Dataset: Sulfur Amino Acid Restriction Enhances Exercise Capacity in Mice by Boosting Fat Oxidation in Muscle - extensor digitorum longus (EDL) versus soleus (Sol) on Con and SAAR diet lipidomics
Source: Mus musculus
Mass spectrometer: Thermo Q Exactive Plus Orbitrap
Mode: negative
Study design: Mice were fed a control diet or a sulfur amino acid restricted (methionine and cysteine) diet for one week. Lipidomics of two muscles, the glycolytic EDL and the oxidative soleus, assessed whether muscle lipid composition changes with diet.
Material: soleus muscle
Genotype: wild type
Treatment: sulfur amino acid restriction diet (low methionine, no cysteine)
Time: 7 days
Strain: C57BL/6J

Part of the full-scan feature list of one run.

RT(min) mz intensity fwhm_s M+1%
7.33 224.827 6.7e4 18 -
7.35 573.331 4.4e5 10 -
7.35 357.265 3.7e5 14 22
7.35 379.109 3.5e5 8 -
7.35 403.153 3.3e5 8 -
7.35 701.333 2.6e5 10 45
7.35 419.243 1.5e5 18 -
7.35 450.359 1.4e5 8 -
7.35 495.333 1.2e5 49 -
7.35 495.216 1.1e5 13 -
7.35 539.359 1.1e5 43 -
7.35 407.244 1.0e5 29 -
7.35 391.213 9.5e4 55 -
7.35 487.328 9.2e4 22 -
7.35 261.813 8.9e4 52 -
7.35 557.370 7.3e4 15 -
7.38 529.305 5.0e5 13 28
7.38 343.213 3.4e5 74 -
7.38 263.129 2.7e5 25 -
7.38 299.027 2.7e5 11 -
7.38 337.230 2.6e5 11 -
7.38 305.176 2.4e5 41 -
7.38 489.250 2.3e5 14 -
7.38 381.106 2.1e5 8 -
7.38 359.048 1.8e5 10 -
7.38 498.080 1.4e5 15 -
7.38 415.307 1.0e5 27 -
7.38 463.256 9.0e4 11 -
7.38 335.026 8.5e4 10 -
7.38 411.158 6.8e4 20 -
7.38 205.160 6.7e4 6 -
7.40 413.291 5.0e5 18 28
7.40 332.195 3.6e5 24 -
7.40 327.161 1.8e5 13 -
7.40 492.034 1.7e5 14 -
7.40 245.095 1.4e5 8 -
7.40 256.822 1.3e5 58 -
7.40 500.077 1.2e5 17 -
7.40 363.254 1.1e5 48 -
7.40 407.281 1.0e5 31 -
7.40 430.317 9.4e4 13 -
7.40 245.155 7.9e4 20 -
7.40 293.162 7.5e4 6 -
7.40 429.322 6.7e4 10 -
7.42 314.078 2.7e5 10 -
7.42 469.317 2.0e5 52 -
7.42 234.126 1.8e5 7 -
7.42 298.046 1.8e5 10 -
7.42 315.075 1.8e5 8 -
7.42 494.030 1.7e5 13 -
7.42 503.230 1.6e5 15 -
7.42 331.156 1.6e5 15 -
7.42 258.819 1.2e5 72 -
7.42 369.127 1.2e5 18 -
7.42 299.044 1.2e5 7 -
7.42 525.343 1.1e5 36 -
7.42 219.139 9.0e4 13 -
7.42 287.202 8.8e4 15 -
7.42 267.233 7.7e4 32 -
7.45 251.129 3.7e5 11 -
7.45 393.172 3.0e5 21 -
7.45 409.296 3.0e5 24 31
7.45 527.359 1.4e5 59 -
7.45 401.231 1.2e5 13 -
7.45 415.166 7.9e4 6 -
7.45 391.249 6.9e4 11 -
7.47 459.231 3.5e5 29 -
7.47 337.166 1.4e5 11 -
7.47 391.286 1.0e5 11 -
7.47 310.993 1.0e5 21 -
7.47 415.234 9.5e4 11 -
7.47 273.207 9.2e4 29 -
7.47 396.146 8.6e4 10 -
7.47 433.236 8.3e4 7 -
7.47 615.375 7.2e4 7 -
7.47 583.385 7.1e4 24 -
7.47 426.295 7.0e4 21 -
7.49 232.111 5.5e5 8 -
7.49 329.176 5.4e5 18 25
7.49 233.119 3.8e5 11 -
7.49 343.155 2.6e5 10 -
7.49 761.392 2.6e5 11 60
7.49 341.212 2.2e5 10 -
7.49 223.840 9.4e4 32 -
7.49 464.183 9.3e4 8 -
7.49 350.242 8.4e4 11 -
7.49 329.140 7.3e4 8 -
7.49 254.148 7.1e4 7 -
7.52 420.276 3.2e5 8 -
7.52 273.150 2.9e5 10 -
7.52 348.291 2.0e5 8 -
7.52 232.098 1.5e5 10 -
7.52 451.270 1.4e5 14 -
7.52 519.296 1.3e5 10 -
7.52 283.171 1.3e5 15 -
7.52 509.348 9.3e4 51 -
7.52 210.077 9.2e4 20 -
7.52 483.273 7.0e4 6 -
7.54 483.333 3.2e5 20 34
7.54 465.322 1.1e5 52 -
7.54 474.344 9.2e4 13 -
7.54 223.170 9.2e4 15 -
7.54 255.176 8.6e4 13 -
7.56 215.165 3.5e5 15 -
7.56 265.181 3.1e5 36 -
7.56 453.322 1.6e5 60 -
7.56 347.223 1.1e5 59 -
7.56 222.077 1.1e5 15 -
7.56 321.220 1.0e5 6 -
7.56 460.234 1.0e5 20 -
7.56 446.276 1.0e5 17 -
7.56 205.123 8.8e4 18 -
7.56 283.080 8.6e4 8 -
7.56 459.289 8.1e4 6 -
7.56 419.258 7.6e4 7 -
7.56 530.334 7.2e4 14 -
7.56 357.170 7.1e4 11 -
7.59 475.262 3.9e5 11 29
7.59 297.126 2.8e5 8 -
7.59 281.212 2.7e5 44 -
7.59 456.332 2.5e5 11 -
7.59 439.307 2.1e5 50 37
7.59 287.166 1.8e5 32 -
7.59 467.338 1.7e5 45 -
7.59 423.312 1.6e5 25 -
7.59 303.160 1.5e5 17 -
7.59 277.218 1.1e5 17 -
7.59 203.108 1.1e5 8 -
7.59 325.376 1.0e5 17 -
7.59 465.285 7.8e4 22 -
7.59 543.216 7.2e4 10 -
7.59 228.169 7.2e4 8 -
7.59 240.169 6.9e4 10 -
7.61 229.181 2.8e5 24 -
7.61 309.150 1.6e5 8 -
7.61 221.191 1.6e5 10 -
7.61 337.185 1.4e5 13 -
7.61 337.135 9.4e4 6 -
7.61 367.168 9.3e4 24 -
7.61 299.124 9.1e4 7 -
7.61 398.218 7.7e4 6 -
7.63 301.145 3.8e5 8 -
7.63 407.188 3.8e5 17 27
7.63 263.950 1.3e5 38 -
7.63 357.208 1.2e5 29 -
7.63 437.291 1.1e5 55 -
7.63 407.265 8.0e4 10 -
7.63 435.275 7.6e4 51 -
7.63 243.124 7.5e4 11 -
7.63 433.273 7.0e4 10 -
7.63 301.239 6.9e4 7 -
7.63 259.134 6.7e4 7 -
7.66 429.334 5.8e5 17 28
7.66 287.223 5.3e5 20 20
7.66 315.161 5.1e5 10 19
7.66 397.296 4.0e5 18 24
7.66 351.254 2.0e5 41 -
7.66 285.186 1.4e5 14 -
7.66 383.143 1.3e5 15 -
7.66 377.234 1.2e5 50 -
7.66 433.215 1.1e5 10 -
7.66 270.208 1.1e5 10 -
7.66 410.162 8.9e4 14 -
7.66 809.391 8.7e4 7 -
7.68 476.038 2.0e5 17 -
7.68 497.068 1.6e5 10 -
7.68 478.035 1.6e5 15 -
7.68 397.200 1.5e5 14 -
7.68 357.301 9.8e4 18 -
7.68 544.350 7.3e4 7 -
7.70 498.061 5.8e5 13 26
7.70 231.175 1.8e5 20 -
7.70 435.148 1.3e5 10 -
7.70 480.033 6.8e4 14 -
7.73 323.188 5.3e5 18 21
7.73 220.147 4.1e5 10 -
7.73 541.375 1.2e5 52 -
7.73 553.375 9.0e4 39 -
7.73 527.396 8.0e4 30 -
7.73 537.379 7.4e4 31 -
7.75 355.204 3.4e5 11 29
7.75 499.364 2.1e5 24 -
7.75 239.067 2.1e5 15 -
7.75 279.197 2.0e5 45 -
7.75 353.189 1.5e5 38 -
7.75 375.218 1.5e5 15 -
7.75 513.380 1.1e5 41 -
7.75 335.132 1.1e5 11 -
7.75 701.391 1.0e5 18 -
7.75 519.280 8.2e4 11 -
7.75 269.355 7.9e4 22 -
7.75 391.249 7.4e4 28 -
7.75 511.254 6.9e4 6 -
7.77 369.301 5.1e5 11 28
7.77 365.270 5.1e5 14 27
7.77 567.297 2.9e5 11 26
7.77 371.281 2.8e5 32 -
7.77 492.033 2.2e5 11 -
7.77 587.265 2.0e5 11 35
7.77 350.233 1.9e5 7 -
